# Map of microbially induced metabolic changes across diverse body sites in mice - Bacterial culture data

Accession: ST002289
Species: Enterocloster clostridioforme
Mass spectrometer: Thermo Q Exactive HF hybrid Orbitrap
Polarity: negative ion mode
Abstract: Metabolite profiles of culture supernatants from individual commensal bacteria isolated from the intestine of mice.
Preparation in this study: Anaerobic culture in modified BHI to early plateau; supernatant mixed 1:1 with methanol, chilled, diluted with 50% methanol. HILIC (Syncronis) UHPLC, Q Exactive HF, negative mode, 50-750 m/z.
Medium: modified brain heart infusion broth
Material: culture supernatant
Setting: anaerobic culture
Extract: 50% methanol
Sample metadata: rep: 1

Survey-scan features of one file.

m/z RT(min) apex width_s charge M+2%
100.926 0.09 1.2e4 3 - -
118.004 0.12 1.5e4 14 - -
100.926 0.17 1.6e4 8 - -
100.914 0.21 1.9e4 11 - -
100.926 0.24 1.4e4 3 - -
100.926 0.26 1.8e4 6 - -
115.897 0.29 1.6e4 10 - -
83.025 0.35 5.2e4 6 - -
100.914 0.38 2.0e4 12 - -
100.926 0.40 1.7e4 9 - -
297.732 0.44 4.5e4 26 - -
239.128 0.51 2.2e4 4 - -
100.914 0.51 2.2e4 7 - -
299.729 0.51 2.0e4 30 1 -
115.897 0.51 2.0e4 7 - -
100.926 0.51 1.4e4 3 - -
295.734 0.53 3.3e4 28 - -
167.836 0.55 6.8e4 3 - -
132.867 0.55 5.9e4 4 - -
169.833 0.55 4.8e4 3 - -
117.924 0.55 3.7e4 24 - -
313.237 0.55 3.5e4 2 - -
180.066 0.55 3.4e4 3 - -
115.897 0.55 3.2e4 3 - -
311.221 0.55 2.2e4 2 - -
171.831 0.55 2.2e4 4 - -
129.055 0.55 2.0e4 6 - -
169.834 0.55 1.8e4 4 - -
137.024 0.55 1.5e4 3 - -
136.862 0.55 1.1e4 5 - -
194.081 0.55 1.0e4 4 - -
165.894 0.55 9.3e3 13 - -
502.777 0.57 3.7e4 4 - -
163.897 0.57 3.6e4 5 - -
100.952 0.57 3.3e4 3 - -
164.071 0.57 2.9e4 5 - -
129.936 0.57 2.8e4 7 - -
115.943 0.57 2.5e4 13 - -
212.936 0.57 2.4e4 4 - -
83.930 0.57 1.9e4 5 - -
115.897 0.57 1.9e4 4 - -
119.907 0.57 1.7e4 8 - -
159.102 0.57 1.2e4 4 - -
498.787 0.57 1.1e4 3 - -
159.065 0.57 1.1e4 5 - -
109.040 0.57 9.1e3 11 - -
220.954 0.57 8.9e3 4 - -
157.011 0.58 8.2e4 4 - -
90.933 0.58 7.7e4 3 - -
194.923 0.58 7.5e4 3 - -
128.959 0.58 7.2e4 5 - -
131.071 0.58 6.7e4 4 - -
138.019 0.58 5.3e4 3 - -
235.925 0.58 5.3e4 4 - -
101.941 0.58 4.6e4 4 - -
201.956 0.58 4.5e4 4 - -
97.931 0.58 4.4e4 4 - -
102.948 0.58 4.3e4 4 - -
330.103 0.58 3.9e4 5 1 -
543.779 0.58 3.6e4 4 - -
188.948 0.58 3.4e4 4 - -
145.930 0.58 3.4e4 5 - -
189.920 0.58 3.1e4 5 - -
260.915 0.58 3.0e4 3 - -
243.967 0.58 2.9e4 3 - -
84.009 0.58 2.9e4 5 - -
92.929 0.58 2.8e4 3 - -
139.944 0.58 2.8e4 5 - -
84.990 0.58 2.6e4 4 - -
498.781 0.58 2.4e4 4 - -
184.934 0.58 2.2e4 4 - -
111.019 0.58 2.2e4 5 - -
133.014 0.58 2.1e4 4 - -
136.894 0.58 2.0e4 4 - -
108.935 0.58 2.0e4 6 - -
136.051 0.58 1.9e4 9 - -
101.924 0.58 1.8e4 4 - -
299.917 0.58 1.7e4 5 - -
180.899 0.58 1.7e4 4 - -
87.008 0.58 1.5e4 7 - -
258.914 0.58 1.5e4 3 - -
202.907 0.58 1.5e4 11 - -
188.932 0.58 1.4e4 4 - -
144.066 0.58 1.3e4 7 - -
185.949 0.58 1.3e4 3 - -
102.019 0.58 1.3e4 4 - -
255.134 0.58 1.2e4 5 - -
529.800 0.58 1.1e4 3 - -
138.889 0.58 1.1e4 4 - -
142.050 0.58 1.1e4 11 - -
181.939 0.58 1.0e4 4 - -
144.942 0.58 1.0e4 4 - -
192.944 0.58 9.2e3 3 - -
102.956 0.59 4.3e4 4 - -
158.081 0.59 2.9e4 6 - -
137.035 0.59 2.6e4 8 - -
116.035 0.59 2.2e4 5 - -
117.019 0.59 1.3e4 7 - -
104.953 0.59 1.2e4 5 - -
270.941 0.59 1.2e4 5 - -
179.891 0.59 1.2e4 5 - -
180.972 0.59 1.1e4 5 - -
232.934 0.59 1.1e4 8 - -
136.909 0.59 1.0e4 5 - -
172.946 0.59 9.1e3 5 - -
205.839 0.60 8.1e4 5 - -
207.836 0.60 7.1e4 6 - -
246.846 0.60 5.1e4 5 - -
244.849 0.60 4.5e4 5 - -
209.833 0.60 2.0e4 7 - -
198.807 0.60 1.9e4 9 - -
248.843 0.60 1.4e4 5 - -
215.867 0.60 1.4e4 8 - -
127.870 0.60 1.2e4 7 - -
254.878 0.60 1.1e4 5 - -
213.888 0.62 3.0e4 9 - -
215.885 0.62 2.1e4 9 - -
125.873 0.62 1.9e4 9 - -
269.836 0.62 1.9e4 6 - -
218.816 0.62 1.0e4 5 - -
297.732 0.63 7.3e4 5 1 47
295.734 0.63 5.7e4 5 1 -
144.045 0.64 4.2e4 4 - -
156.012 0.64 3.9e4 5 - -
230.868 0.64 2.9e4 5 - -
291.784 0.64 2.8e4 5 1 91
131.944 0.64 1.9e4 8 - -
271.833 0.64 1.5e4 6 - -
261.774 0.64 1.0e4 5 - -
153.868 0.65 6.1e4 10 - -
155.865 0.65 3.5e4 10 - -
167.836 0.65 2.9e4 7 - -
245.847 0.65 1.7e4 5 - -
298.855 0.65 1.4e4 3 1 -
249.842 0.65 1.2e4 3 - -
222.840 0.65 1.0e4 5 - -
128.949 0.65 1.0e4 4 - -
121.029 0.67 7.1e4 4 - -
431.182 0.67 5.5e4 3 1 -
166.050 0.67 4.3e4 3 - -
242.139 0.67 3.2e4 2 - -
159.011 0.67 2.5e4 2 - -
159.102 0.67 1.8e4 4 - -
141.019 0.67 1.5e4 4 - -
123.008 0.67 1.4e4 3 - -
112.040 0.67 1.3e4 6 - -
314.833 0.67 1.0e4 7 - -
192.928 0.68 5.1e4 3 - -
195.113 0.68 4.9e4 6 - -
131.071 0.68 4.3e4 3 - -
200.092 0.68 4.2e4 3 - -
184.934 0.68 2.5e4 3 - -
146.927 0.68 2.2e4 3 - -
159.065 0.68 1.2e4 3 - -
156.102 0.68 1.0e4 2 - -
135.894 0.69 7.4e4 6 - -
146.923 0.69 5.3e4 2 - -
157.011 0.69 4.7e4 3 - -
84.009 0.69 4.4e4 3 - -
152.035 0.69 4.1e4 3 - -
110.035 0.69 3.7e4 4 - -
139.944 0.69 3.3e4 4 - -
73.970 0.69 3.0e4 4 - -
132.900 0.69 2.9e4 6 - -
200.128 0.69 2.6e4 3 - -
84.990 0.69 2.5e4 2 - -
194.923 0.69 1.9e4 2 - -
145.930 0.69 1.9e4 4 - -
148.918 0.69 1.9e4 2 - -
90.933 0.69 1.8e4 2 - -
191.019 0.69 1.7e4 4 - -
137.891 0.69 1.7e4 13 - -
88.988 0.69 1.5e4 3 - -
180.066 0.69 1.5e4 4 - -
150.889 0.69 1.5e4 4 - -
133.014 0.69 1.4e4 3 - -
214.086 0.69 1.3e4 4 - -
169.863 0.69 1.1e4 5 - -
138.055 0.69 1.1e4 3 - -
187.097 0.70 7.5e4 3 - -
182.988 0.70 7.2e4 4 - -
329.232 0.70 6.7e4 3 1 -
193.815 0.70 4.7e4 9 - -
225.016 0.70 2.9e4 3 - -
145.050 0.70 2.8e4 3 - -
229.097 0.70 2.5e4 3 - -
128.928 0.70 1.9e4 5 - -
160.841 0.70 1.8e4 10 - -
162.838 0.70 1.8e4 10 - -
228.993 0.70 1.6e4 4 - -
233.048 0.70 1.3e4 2 - -
202.881 0.70 1.2e4 4 - -
340.165 0.70 1.2e4 3 - -
120.056 0.70 1.0e4 4 - -
152.071 0.70 9.5e3 3 - -
253.793 0.71 4.8e4 4 - -
232.824 0.71 4.6e4 4 - -
100.914 0.71 4.3e4 3 - -
334.743 0.71 3.8e4 5 - -
121.004 0.71 3.5e4 2 - -
